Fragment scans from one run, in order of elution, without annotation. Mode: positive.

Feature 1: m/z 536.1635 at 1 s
[149.0445, 4653]
[167.0550, 2090]
[221.0838, 786]
[223.0627, 879]
[225.0423, 367]
[239.0943, 616]
[281.0504, 4895]
[297.0823, 216]
[299.0610, 10000]
[326.9652, 241]
[341.0167, 656]
[344.9756, 2046]
[359.0277, 1654]
[415.0356, 4055]
[503.1056, 334]

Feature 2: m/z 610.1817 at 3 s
[149.0445, 1461]
[167.0550, 612]
[221.0837, 2363]
[225.0425, 268]
[239.0943, 1650]
[281.0504, 1068]
[285.0088, 2966]
[299.0609, 2355]
[344.9750, 472]
[355.0692, 10000]
[373.0789, 214]
[400.9837, 793]
[415.0351, 973]
[418.9942, 848]

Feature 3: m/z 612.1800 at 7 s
[149.0444, 6641]
[151.0410, 1228]
[167.0549, 2808]
[221.0839, 5308]
[222.0829, 1710]
[223.0796, 1240]
[239.0943, 3459]
[240.0942, 1187]
[241.0910, 1760]
[281.0502, 2642]
[285.0089, 10000]
[286.0089, 3582]
[287.0059, 7690]
[299.0613, 4985]
[300.0617, 1519]
[301.0577, 3459]
[346.9752, 1562]
[355.0691, 6260]
[356.0701, 4231]
[357.0671, 9668]
[402.9810, 2177]
[420.9906, 2874]

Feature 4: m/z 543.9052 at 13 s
[184.9410, 2039]
[209.0515, 1902]
[402.2268, 2051]
[424.9371, 1865]
[436.2760, 1696]
[437.2581, 1978]
[441.8412, 1910]
[455.3181, 1693]
[464.7360, 4463]
[482.0977, 1653]
[483.2986, 2903]
[483.9871, 4907]
[490.0458, 2095]
[500.1356, 3145]
[501.2531, 2820]
[501.9408, 4346]
[514.3968, 3533]
[517.0604, 1689]
[525.5624, 2737]
[526.1985, 5020]
[527.1027, 10000]
[538.5299, 2681]

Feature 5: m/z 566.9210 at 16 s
[359.3435, 3989]
[418.0771, 2445]
[420.4501, 2666]
[427.0660, 5645]
[433.6841, 5493]
[435.3512, 3120]
[455.4337, 2695]
[462.1572, 2438]
[467.3985, 2844]
[469.1838, 10000]
[493.3220, 2864]
[503.8248, 2484]
[507.2219, 3357]
[521.1713, 3101]
[525.0304, 2556]
[526.1910, 2971]
[534.4814, 2438]
[539.4136, 2744]
[548.5842, 8569]
[549.5171, 6685]
[550.3204, 4919]
[558.3459, 5332]

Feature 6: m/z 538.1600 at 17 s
[149.0445, 6885]
[150.0433, 963]
[151.0412, 1708]
[167.0549, 2625]
[169.0521, 651]
[221.0836, 1183]
[223.0648, 775]
[281.0504, 3369]
[282.0507, 1560]
[283.0476, 4534]
[299.0609, 7949]
[300.0618, 3789]
[301.0581, 10000]
[344.9753, 859]
[345.9714, 620]
[346.9729, 2472]
[359.0270, 615]
[361.0260, 2018]
[415.0354, 820]
[416.0338, 843]
[417.0336, 6914]
[505.1045, 709]

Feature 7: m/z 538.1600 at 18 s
[281.0767, 776]
[282.0499, 611]
[283.0572, 1201]
[505.1773, 3975]
[520.2020, 996]
[521.2031, 10000]
[522.0511, 205]

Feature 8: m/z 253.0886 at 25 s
[111.0841, 322]
[123.1527, 599]
[138.0429, 3591]
[139.0660, 1541]
[140.1188, 1726]
[153.1022, 961]
[154.1770, 1573]
[165.9537, 449]
[178.2112, 811]
[180.1858, 4844]
[181.1451, 3779]
[182.0310, 751]
[193.0866, 747]
[195.0936, 3733]
[196.1229, 4363]
[197.1267, 2037]
[207.2204, 820]
[209.1770, 665]
[211.1628, 1064]
[212.0329, 357]
[235.1933, 10000]
[236.2878, 1733]

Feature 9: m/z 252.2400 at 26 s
[138.1784, 3152]
[140.0454, 1907]
[153.1337, 3396]
[180.1376, 10000]
[195.1697, 954]
[195.9464, 292]
[234.2848, 950]
[235.1789, 345]

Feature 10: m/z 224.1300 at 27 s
[99.1335, 518]
[137.1428, 1420]
[141.1118, 1044]
[152.1914, 10000]
[153.0026, 3584]
[154.1429, 882]
[165.1462, 3850]
[178.0798, 1511]
[182.1505, 4814]
[206.2620, 5649]

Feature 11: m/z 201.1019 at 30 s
[101.1161, 415]
[114.9310, 336]
[129.1354, 739]
[135.8508, 481]
[139.0660, 238]
[141.0255, 1790]
[151.0188, 697]
[156.8665, 209]
[159.8571, 10000]
[164.9346, 328]
[171.1400, 232]
[174.0370, 374]
[183.1367, 3010]
[184.1865, 734]

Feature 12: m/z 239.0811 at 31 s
[111.1205, 246]
[124.1217, 1436]
[125.1499, 409]
[127.1592, 271]
[133.1095, 728]
[134.0211, 245]
[138.1599, 1097]
[139.1761, 1742]
[143.0980, 224]
[151.1815, 379]
[155.0857, 385]
[164.1657, 874]
[179.1404, 519]
[182.1581, 2410]
[183.1231, 271]
[193.1794, 1071]
[196.2412, 623]
[197.1280, 1179]
[198.0700, 1517]
[203.1133, 571]
[219.8965, 362]
[221.1823, 10000]

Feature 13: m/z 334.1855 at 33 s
[97.0856, 2754]
[115.1407, 2083]
[123.1282, 1066]
[124.0979, 950]
[167.1159, 1433]
[169.0485, 1543]
[171.1553, 2119]
[172.0946, 1050]
[183.1698, 1064]
[205.0966, 1316]
[239.1121, 1281]
[241.1037, 1021]
[257.1515, 2007]
[267.1919, 2659]
[273.1072, 1394]
[274.7943, 2395]
[289.2202, 2191]
[290.1904, 813]
[292.0850, 1121]
[298.1180, 1332]
[299.2045, 2179]
[317.1725, 10000]

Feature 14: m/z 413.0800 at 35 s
[111.0762, 581]
[169.0739, 655]
[223.1035, 623]
[253.1447, 1202]
[255.1633, 1890]
[269.2594, 3516]
[283.2202, 1840]
[301.0605, 1514]
[315.1268, 1475]
[323.1873, 757]
[325.1282, 886]
[340.2505, 846]
[351.1574, 906]
[353.0958, 2747]
[354.1300, 1009]
[355.3873, 1191]
[361.9788, 1042]
[368.9915, 721]
[381.3086, 1462]
[385.4509, 714]
[395.1646, 10000]
[396.1498, 859]

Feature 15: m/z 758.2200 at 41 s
[149.0443, 3606]
[167.0552, 1322]
[206.8038, 687]
[221.0839, 1926]
[225.0421, 2007]
[239.0940, 2739]
[257.2118, 589]
[275.3425, 634]
[281.0498, 4099]
[299.0607, 10000]
[341.0164, 2520]
[355.0703, 4421]
[359.0268, 5059]
[371.7096, 602]
[415.0352, 5396]
[429.0877, 3918]
[454.8571, 600]
[475.0027, 641]
[495.3040, 746]
[503.1045, 1094]
[551.8054, 606]
[556.5633, 682]

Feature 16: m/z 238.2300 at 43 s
[124.1195, 3499]
[138.1478, 4771]
[139.0872, 4719]
[141.1447, 1187]
[152.1967, 324]
[155.0555, 330]
[166.1146, 10000]
[178.1128, 389]
[179.1210, 297]
[180.1864, 654]
[181.2173, 1147]
[196.1855, 1097]
[197.0234, 1387]
[198.0058, 391]
[210.2175, 247]
[220.1701, 1548]
[221.0592, 379]

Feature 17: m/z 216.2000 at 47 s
[93.0648, 524]
[95.9242, 535]
[96.9620, 477]
[118.8403, 565]
[124.1609, 611]
[156.8909, 849]
[174.9006, 1598]
[175.9044, 566]
[186.8823, 574]
[192.9110, 971]
[198.1846, 10000]

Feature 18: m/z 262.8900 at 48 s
[104.9920, 1022]
[106.9457, 176]
[112.8632, 143]
[118.0647, 154]
[123.0814, 148]
[124.9378, 374]
[164.9291, 651]
[211.0200, 168]
[220.9248, 577]
[245.1513, 262]
[246.3077, 149]
[246.9218, 140]
[260.1537, 178]
[262.8875, 10000]

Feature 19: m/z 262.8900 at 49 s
[123.1247, 1152]
[132.0454, 843]
[137.0562, 1456]
[149.0763, 1113]
[161.1505, 1017]
[162.9320, 1277]
[191.1103, 809]
[199.1854, 1023]
[201.1560, 696]
[202.9342, 3386]
[205.2381, 1368]
[207.2383, 1764]
[219.1493, 2502]
[220.2666, 1022]
[221.0784, 1261]
[221.9943, 2524]
[227.2299, 2615]
[234.1237, 990]
[235.1273, 1046]
[244.1779, 5806]
[245.2116, 10000]
[246.1579, 2229]

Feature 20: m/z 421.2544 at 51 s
[127.0332, 483]
[155.0098, 1416]
[171.0061, 865]
[231.1421, 496]
[265.2191, 550]
[273.1535, 695]
[276.1388, 941]
[323.0888, 919]
[341.0494, 393]
[343.0840, 549]
[347.0670, 625]
[349.0054, 1295]
[359.3147, 950]
[360.9713, 2979]
[375.3403, 816]
[377.0600, 981]
[379.2042, 1818]
[380.0043, 909]
[386.3817, 490]
[403.0661, 10000]
[404.0874, 2905]
[412.0911, 987]

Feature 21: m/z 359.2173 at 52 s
[117.1391, 374]
[181.1922, 563]
[211.0911, 374]
[261.0600, 793]
[269.0847, 1312]
[271.2463, 983]
[285.1868, 622]
[295.3433, 476]
[298.9531, 7690]
[299.9471, 1490]
[301.0846, 1309]
[313.1992, 759]
[314.9924, 578]
[316.7023, 545]
[317.9260, 388]
[319.7435, 443]
[323.0424, 590]
[325.1483, 440]
[327.3205, 442]
[341.1888, 10000]
[342.1562, 3618]
[343.1529, 552]

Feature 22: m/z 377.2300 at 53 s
[165.1888, 389]
[169.0792, 561]
[179.1537, 771]
[208.9339, 466]
[279.1466, 1195]
[287.0224, 589]
[289.1995, 553]
[295.0874, 972]
[304.8937, 471]
[314.9810, 1202]
[317.1830, 3413]
[318.1743, 716]
[319.1021, 665]
[323.2947, 693]
[333.0209, 2397]
[334.6638, 1805]
[336.9428, 545]
[342.0359, 1355]
[345.2416, 429]
[349.3410, 1202]
[359.1767, 10000]
[360.1121, 4912]

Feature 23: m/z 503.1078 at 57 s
[221.0893, 1677]
[281.1710, 10000]
[341.0656, 2180]
[361.9195, 1807]
[391.0170, 1161]
[405.2703, 2023]
[412.9597, 1421]
[415.0617, 8091]
[430.8463, 1136]
[440.0375, 1425]
[441.2635, 1139]
[443.1463, 3613]
[445.2092, 1841]
[455.2235, 1265]
[457.5047, 1368]
[459.1096, 2974]
[468.1769, 2197]
[471.3551, 1652]
[485.1225, 6484]
[486.0523, 4497]
[494.9693, 1224]
[497.1423, 1477]

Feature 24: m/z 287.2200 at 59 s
[79.0047, 518]
[101.0740, 965]
[113.0514, 707]
[128.9984, 895]
[177.0357, 3430]
[181.0314, 857]
[182.0907, 1995]
[193.9898, 839]
[196.9998, 662]
[201.1599, 919]
[203.2310, 975]
[214.9237, 598]
[215.9947, 713]
[229.0149, 640]
[243.0435, 1510]
[244.0235, 793]
[245.2212, 3975]
[246.2063, 994]
[251.1924, 627]
[269.0832, 10000]
[270.2094, 5825]
[271.0459, 535]

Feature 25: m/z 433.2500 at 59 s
[98.9841, 10000]
[133.0847, 612]
[139.0409, 580]
[208.9509, 1178]
[210.9495, 1394]
[257.9246, 584]
[275.2994, 690]

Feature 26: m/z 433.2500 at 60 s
[126.9884, 569]
[141.1704, 547]
[209.0430, 887]
[211.0356, 1226]
[277.1390, 687]
[293.0409, 1455]
[294.1362, 651]
[321.0469, 5981]
[321.7573, 594]
[322.8982, 4602]
[343.1318, 817]
[344.1230, 893]
[345.1590, 2062]
[352.2312, 560]
[373.0842, 2834]
[375.3137, 1003]
[387.2382, 941]
[390.1628, 759]
[391.0009, 1541]
[391.7343, 1165]
[415.1886, 10000]
[416.3482, 7900]

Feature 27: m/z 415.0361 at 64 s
[221.1036, 1161]
[227.2257, 797]
[239.0530, 718]
[255.2905, 2303]
[281.2688, 817]
[283.3137, 1099]
[285.1593, 1127]
[301.0471, 760]
[317.0130, 1533]
[327.0148, 2532]
[353.0289, 1196]
[355.0456, 3750]
[357.3428, 1177]
[369.2898, 1387]
[370.2249, 704]
[371.1607, 3394]
[380.8897, 759]
[396.2192, 1486]
[397.1745, 10000]
[398.3144, 1511]
[406.2368, 1109]
[407.0579, 758]

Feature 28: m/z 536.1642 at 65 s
[149.0445, 4302]
[167.0549, 1947]
[221.0836, 851]
[223.0629, 1020]
[225.0417, 308]
[239.0942, 629]
[281.0503, 4990]
[299.0609, 10000]
[326.9638, 202]
[341.0163, 616]
[344.9755, 2073]
[355.0690, 222]
[359.0274, 1636]
[415.0354, 4119]
[503.1086, 249]

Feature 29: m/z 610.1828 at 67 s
[149.0444, 1366]
[167.0549, 709]
[221.0834, 2517]
[239.0939, 1674]
[281.0501, 1032]
[285.0086, 2910]
[299.0606, 2161]
[344.9747, 473]
[355.0688, 10000]
[400.9837, 903]
[415.0351, 912]
[418.9937, 939]
[489.0556, 238]

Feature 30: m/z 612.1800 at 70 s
[149.0445, 5879]
[167.0549, 2900]
[221.0838, 5098]
[222.0844, 2076]
[223.0804, 2134]
[239.0946, 3362]
[241.0910, 1261]
[281.0510, 1971]
[283.0477, 1220]
[285.0089, 8477]
[286.0093, 3525]
[287.0060, 6138]
[299.0608, 4302]
[300.0612, 1674]
[301.0578, 3333]
[346.9729, 1826]
[355.0692, 6582]
[356.0689, 3970]
[357.0665, 10000]
[402.9826, 3049]
[417.0346, 1008]
[420.9904, 2178]

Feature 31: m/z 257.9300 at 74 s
[98.9749, 677]
[106.9060, 671]
[192.9341, 546]
[216.9083, 759]
[227.7639, 578]
[228.8690, 662]
[257.9323, 10000]

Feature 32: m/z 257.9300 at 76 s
[58.0433, 295]
[85.0964, 253]
[127.0215, 541]
[154.1285, 347]
[158.0468, 491]
[171.8451, 235]
[181.1079, 589]
[183.1656, 573]
[195.2221, 412]
[197.1689, 2590]
[198.1185, 2812]
[199.1798, 522]
[205.1390, 348]
[213.2473, 294]
[216.2188, 1500]
[217.0096, 5669]
[229.1923, 322]
[241.1651, 10000]

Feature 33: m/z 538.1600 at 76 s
[149.0445, 6274]
[150.0434, 623]
[151.0412, 1799]
[167.0551, 3027]
[221.0840, 826]
[223.0645, 1083]
[225.0585, 669]
[239.0942, 853]
[281.0505, 4055]
[282.0511, 1741]
[283.0475, 4543]
[299.0609, 8623]
[300.0614, 4233]
[301.0583, 10000]
[344.9741, 757]
[346.9735, 3030]
[359.0271, 811]
[361.0251, 2378]
[415.0348, 881]
[416.0359, 791]
[417.0338, 7695]
[505.1094, 714]

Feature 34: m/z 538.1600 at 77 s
[281.0699, 916]
[282.0445, 515]
[283.0590, 1240]
[504.2840, 250]
[505.1989, 4473]
[519.7468, 291]
[520.5883, 1246]
[521.2222, 10000]
[521.8814, 476]

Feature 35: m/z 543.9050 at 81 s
[263.2176, 1163]
[281.2063, 1975]
[298.2860, 1087]
[299.2945, 2281]
[356.3331, 1591]
[395.9936, 1489]
[397.2863, 2869]
[399.7077, 1111]
[404.4968, 1077]
[414.2372, 1510]
[426.0789, 1951]
[443.1738, 1476]
[446.4337, 1798]
[447.4634, 1189]
[467.7620, 2211]
[483.2715, 1029]
[484.1784, 3516]
[485.0833, 1432]
[508.3169, 1505]
[525.4221, 10000]
[526.3132, 3113]
[527.1140, 6938]

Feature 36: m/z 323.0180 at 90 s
[97.9096, 109]
[105.0029, 115]
[179.1072, 125]
[181.1124, 104]
[214.0710, 222]
[251.0336, 245]
[280.0702, 130]
[280.9034, 167]
[295.0226, 261]
[301.8625, 116]
[304.0237, 223]
[323.0176, 10000]

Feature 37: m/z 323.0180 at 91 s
[109.0429, 1519]
[115.0098, 1237]
[139.0566, 1231]
[163.0858, 832]
[166.0565, 1935]
[187.1696, 1403]
[208.7961, 1030]
[220.0984, 908]
[225.1290, 3875]
[233.2897, 906]
[261.3017, 2479]
[263.1889, 2034]
[265.2977, 2296]
[277.3091, 3518]
[279.2946, 3442]
[280.8908, 1083]
[287.1542, 1292]
[292.0888, 1238]
[293.7546, 2510]
[295.9447, 974]
[305.2679, 10000]
[306.1867, 2043]

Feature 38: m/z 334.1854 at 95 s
[100.1316, 695]
[101.1239, 1116]
[143.1554, 893]
[171.2122, 1324]
[173.1614, 755]
[185.1637, 668]
[187.1449, 844]
[228.7755, 687]
[243.1068, 660]
[246.2177, 859]
[257.2963, 1637]
[260.2112, 806]
[271.2095, 1034]
[273.3444, 738]
[280.3210, 660]
[290.2657, 940]
[292.2674, 2194]
[293.1331, 1295]
[298.8684, 2727]
[307.2611, 1978]
[316.1991, 3376]
[317.2621, 10000]

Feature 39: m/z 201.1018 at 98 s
[129.1576, 320]
[141.1178, 1100]
[157.1874, 673]
[158.1853, 645]
[160.0001, 10000]
[160.9902, 271]
[183.1815, 4451]
[184.1674, 914]

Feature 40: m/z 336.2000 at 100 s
[97.1034, 1407]
[113.0520, 1180]
[127.0309, 1141]
[131.0435, 723]
[148.8801, 1320]
[181.9800, 759]
[218.0318, 1093]
[223.1436, 1105]
[233.1730, 1295]
[251.2668, 883]
[260.1875, 760]
[276.0298, 2303]
[276.9824, 4419]
[278.2771, 1957]
[292.2233, 1017]
[294.0058, 2288]
[295.0955, 3032]
[301.2173, 1693]
[308.2335, 729]
[318.2043, 10000]
[319.0612, 5044]
[319.6850, 1913]

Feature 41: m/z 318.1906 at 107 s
[97.1322, 2827]
[99.0707, 1334]
[101.0339, 965]
[109.0422, 416]
[143.1291, 763]
[147.0888, 1097]
[155.0492, 1023]
[156.1833, 634]
[157.1579, 2461]
[169.0544, 2319]
[188.2157, 543]
[214.0618, 492]
[227.7561, 574]
[233.2530, 458]
[234.0485, 778]
[243.1140, 661]
[258.1947, 1591]
[260.1166, 1079]
[276.8054, 2771]
[283.2150, 505]
[300.0461, 5215]
[301.1405, 10000]

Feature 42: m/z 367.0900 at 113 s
[111.1337, 338]
[151.0364, 423]
[175.1182, 615]
[207.0101, 343]
[211.2589, 359]
[251.2214, 609]
[255.1521, 756]
[267.8482, 784]
[293.2018, 801]
[295.0528, 443]
[305.0674, 631]
[307.2153, 1660]
[309.0938, 10000]
[310.2405, 361]
[321.2499, 1110]
[323.0350, 514]
[323.9074, 386]
[325.2511, 569]
[331.1944, 387]
[340.1261, 4314]
[349.1453, 5132]
[350.1776, 549]

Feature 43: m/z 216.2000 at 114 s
[90.9783, 403]
[174.9006, 1362]
[175.0450, 474]
[198.1844, 10000]

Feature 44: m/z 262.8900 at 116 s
[115.0247, 454]
[131.0227, 322]
[140.1463, 271]
[153.1748, 433]
[161.1630, 340]
[163.0574, 482]
[176.0330, 528]
[188.1064, 288]
[189.1875, 640]
[191.1517, 392]
[193.2137, 450]
[203.1756, 2615]
[205.2270, 286]
[207.1246, 1492]
[217.8080, 871]
[219.0592, 2683]
[221.2436, 550]
[222.0017, 900]
[226.2048, 1521]
[227.2526, 522]
[245.1723, 10000]
[246.1553, 387]

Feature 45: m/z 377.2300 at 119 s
[169.1913, 395]
[179.2302, 548]
[204.9931, 375]
[208.1192, 390]
[278.9693, 682]
[279.7207, 438]
[289.3597, 423]
[297.1949, 911]
[301.0841, 1182]
[315.0829, 683]
[317.0641, 5869]
[318.0514, 447]
[319.1619, 517]
[321.0033, 378]
[323.8283, 649]
[334.9580, 2874]
[340.9843, 963]
[342.0261, 884]
[343.2089, 697]
[345.6655, 542]
[359.1873, 10000]
[360.2924, 3743]

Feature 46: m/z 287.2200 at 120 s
[96.0595, 269]
[121.8951, 325]
[128.9530, 472]
[150.8172, 290]
[157.9554, 359]
[160.9767, 456]
[177.0671, 10000]
[178.0705, 433]
[222.9687, 397]
[224.9641, 460]
[227.0981, 235]
[246.8196, 276]

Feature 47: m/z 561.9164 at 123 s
[137.0691, 1354]
[360.1973, 2463]
[362.0691, 1345]
[421.4264, 1899]
[438.0805, 1428]
[440.8753, 2939]
[459.1831, 1157]
[463.8691, 3501]
[464.9881, 1179]
[476.9438, 1324]
[481.2307, 1881]
[486.5796, 1246]
[488.1713, 1396]
[501.4144, 2642]
[502.3639, 2120]
[503.1856, 2737]
[517.6710, 3948]
[519.8421, 2214]
[534.3897, 3269]
[535.2738, 1119]
[544.1075, 10000]
[545.1542, 8394]

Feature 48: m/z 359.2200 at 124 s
[133.0542, 503]
[143.1459, 426]
[213.2095, 490]
[239.2495, 577]
[247.2425, 468]
[255.1728, 719]
[259.1640, 1213]
[261.1912, 1241]
[263.1930, 697]
[269.1753, 442]
[271.2401, 392]
[282.2759, 525]
[297.2024, 1556]
[299.0282, 5186]
[299.7891, 934]
[300.8607, 545]
[315.1673, 1775]
[323.0912, 398]
[324.1014, 1182]
[341.2551, 10000]
[342.2025, 5469]
[343.1198, 397]

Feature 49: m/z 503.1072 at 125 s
[221.2632, 2285]
[239.0489, 952]
[281.1238, 10000]
[281.7805, 955]
[299.0433, 1705]
[340.9938, 919]
[385.1404, 861]
[387.1525, 1812]
[394.9603, 830]
[405.2322, 3052]
[415.1239, 5850]
[433.3414, 809]
[443.0274, 3162]
[444.3252, 1403]
[457.2445, 980]
[458.9148, 2537]
[467.3159, 1035]
[468.2646, 1024]
[484.9387, 7642]
[486.3533, 1989]
[492.1806, 1282]
[503.1006, 2720]

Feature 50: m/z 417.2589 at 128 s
[264.8581, 685]
[271.1037, 994]
[277.0853, 745]
[281.2082, 822]
[285.2205, 1132]
[293.2782, 682]
[298.8617, 701]
[300.6947, 1089]
[303.1359, 638]
[316.9185, 654]
[319.2577, 1166]
[329.1984, 778]
[343.3192, 904]
[345.3299, 917]
[353.3201, 614]
[355.1114, 881]
[357.0289, 5137]
[373.1477, 764]
[389.2188, 736]
[399.1262, 10000]
[399.9794, 4602]
[409.2170, 665]

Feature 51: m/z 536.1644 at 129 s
[149.0445, 4329]
[167.0550, 2179]
[221.0836, 927]
[223.0629, 934]
[225.0419, 364]
[239.0944, 588]
[281.0504, 4927]
[299.0609, 10000]
[341.0164, 596]
[344.9756, 1903]
[355.0715, 209]
[359.0275, 1515]
[415.0354, 4092]

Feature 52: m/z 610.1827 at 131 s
[149.0446, 1338]
[167.0550, 587]
[221.0838, 2395]
[225.0418, 287]
[239.0943, 1593]
[281.0504, 1122]
[285.0089, 2864]
[299.0610, 2128]
[344.9753, 410]
[355.0693, 10000]
[373.0799, 240]
[400.9841, 856]
[415.0358, 963]
[418.9950, 809]

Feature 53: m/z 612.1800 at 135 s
[149.0444, 6055]
[167.0548, 2581]
[221.0838, 5898]
[223.0809, 1932]
[225.0425, 1022]
[239.0943, 3589]
[241.0903, 1825]
[281.0504, 1760]
[283.0472, 1884]
[285.0089, 10000]
[286.0085, 4463]
[287.0056, 7017]
[299.0610, 4355]
[300.0612, 1580]
[301.0572, 3381]
[344.9749, 1058]
[346.9727, 1405]
[355.0693, 5884]
[356.0696, 3784]
[357.0671, 9473]
[402.9826, 2374]
[420.9925, 2351]

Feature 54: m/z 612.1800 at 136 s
[267.1026, 211]
[281.1179, 235]
[282.0421, 267]
[283.1724, 261]
[355.0611, 6528]
[356.0891, 3330]
[357.1095, 10000]
[358.0124, 399]
[371.0500, 612]
[372.2896, 384]
[373.2336, 595]
[417.1399, 245]
[551.8019, 242]
[568.0963, 271]
[578.5120, 235]
[579.2095, 1106]
[593.2839, 344]
[594.2014, 367]
[595.1728, 848]

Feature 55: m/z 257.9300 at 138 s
[93.0595, 608]
[147.0922, 548]
[148.0926, 698]
[228.2404, 650]
[257.9319, 10000]

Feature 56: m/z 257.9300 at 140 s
[114.0266, 361]
[117.1143, 303]
[125.1643, 349]
[157.8471, 670]
[161.1523, 824]
[165.1772, 787]
[171.1248, 394]
[173.1260, 1880]
[174.2103, 417]
[183.2273, 365]
[185.1632, 839]
[197.1437, 593]
[198.0423, 1152]
[199.1788, 909]
[200.2221, 561]
[201.2438, 474]
[213.1926, 801]
[216.0171, 485]
[216.9997, 6245]
[239.2332, 6094]
[240.2510, 2463]
[241.1631, 10000]

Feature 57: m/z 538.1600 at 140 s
[149.0445, 6885]
[150.0426, 930]
[151.0414, 1753]
[167.0548, 3201]
[168.0547, 643]
[169.0521, 1018]
[221.0834, 975]
[223.0627, 1165]
[281.0502, 3860]
[282.0509, 1737]
[283.0474, 5259]
[299.0606, 7812]
[300.0610, 4011]
[301.0580, 10000]
[343.0129, 654]
[344.9744, 848]
[346.9740, 2507]
[359.0272, 831]
[361.0259, 2379]
[415.0351, 1075]
[416.0367, 1149]
[417.0332, 7480]

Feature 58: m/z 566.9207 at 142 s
[230.0847, 966]
[248.7858, 623]
[261.0154, 1183]
[369.2626, 1119]
[409.0842, 892]
[415.6934, 851]
[427.0563, 1370]
[435.1741, 740]
[460.0511, 671]
[469.4261, 1036]
[479.1445, 1366]
[507.1626, 4949]
[509.1726, 1514]
[521.7105, 901]
[523.0346, 1165]
[526.1197, 8682]
[532.4866, 757]
[537.1333, 1338]
[548.6840, 8999]
[549.4177, 10000]
[550.4141, 1292]
[558.5649, 3301]

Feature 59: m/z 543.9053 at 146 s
[113.0715, 1233]
[353.2926, 1025]
[416.0181, 611]
[431.3941, 646]
[436.1649, 1302]
[440.0673, 985]
[445.3150, 836]
[446.5001, 1107]
[455.3153, 1293]
[469.4983, 857]
[477.7172, 605]
[481.1624, 1801]
[483.2597, 795]
[484.0725, 1086]
[500.0957, 1213]
[504.9341, 742]
[522.4621, 770]
[525.4610, 712]
[526.2236, 4856]
[527.1744, 10000]
[535.0456, 974]
[536.5192, 594]

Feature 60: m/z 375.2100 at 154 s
[111.0909, 690]
[173.9510, 672]
[176.9438, 826]
[193.0737, 871]
[277.1494, 1215]
[279.0099, 1053]
[292.9156, 1604]
[301.2262, 1365]
[305.1137, 1655]
[314.9505, 2036]
[316.1058, 641]
[317.0691, 1140]
[325.2945, 715]
[329.2691, 657]
[330.1177, 1666]
[331.3104, 4819]
[332.8748, 1812]
[339.1637, 1062]
[341.2583, 688]
[347.0955, 1534]
[357.1602, 10000]
[358.0502, 3025]

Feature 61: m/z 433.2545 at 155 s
[205.1103, 681]
[265.1342, 600]
[275.2067, 638]
[302.8931, 1370]
[315.9312, 548]
[317.8681, 602]
[320.9722, 4341]
[322.8905, 5054]
[329.2813, 697]
[335.0241, 3186]
[336.1246, 839]
[345.0345, 593]
[352.4317, 466]
[353.0741, 981]
[357.1717, 862]
[387.2678, 598]
[392.2498, 1093]
[397.1723, 1296]
[398.2098, 1500]
[414.6866, 707]
[415.3032, 5005]
[416.3956, 10000]

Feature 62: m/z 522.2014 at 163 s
[201.0232, 554]
[268.0972, 3201]
[283.0785, 573]
[284.0909, 1212]
[309.1839, 505]
[393.0833, 836]
[404.4178, 604]
[459.2510, 983]
[463.0296, 521]
[464.1975, 474]
[466.3955, 752]
[475.9964, 1305]
[477.2888, 752]
[478.3910, 713]
[487.3901, 2502]
[490.3124, 1087]
[493.2592, 487]
[494.4294, 636]
[504.3210, 10000]
[505.2158, 8511]
[510.9776, 2529]
[513.8544, 688]

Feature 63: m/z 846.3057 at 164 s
[215.0290, 3096]
[369.1994, 2166]
[370.1640, 1844]
[434.2521, 1451]
[527.4487, 2083]
[588.4341, 1808]
[608.3160, 2637]
[632.4034, 2146]
[684.8824, 2024]
[754.1750, 3318]
[759.7910, 1445]
[767.5536, 2358]
[774.7722, 1722]
[797.3374, 1604]
[799.8055, 2820]
[802.4468, 2693]
[811.4296, 3110]
[814.4282, 5562]
[824.5565, 3145]
[827.4780, 1825]
[828.6832, 10000]
[829.5469, 1869]

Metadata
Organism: Homo sapiens
Mass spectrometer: LTQ Orbitrap Velos
Preparation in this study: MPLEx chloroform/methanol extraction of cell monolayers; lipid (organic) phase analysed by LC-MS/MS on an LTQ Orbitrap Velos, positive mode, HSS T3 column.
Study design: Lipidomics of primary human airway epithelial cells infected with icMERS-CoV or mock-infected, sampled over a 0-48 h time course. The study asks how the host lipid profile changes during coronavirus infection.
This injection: treatment: mock infection; material: primary human airway epithelial cells; time: 48 h; method: lipidomics LC-MS/MS positive mode, HSS T3 column, LTQ Orbitrap Velos
Project: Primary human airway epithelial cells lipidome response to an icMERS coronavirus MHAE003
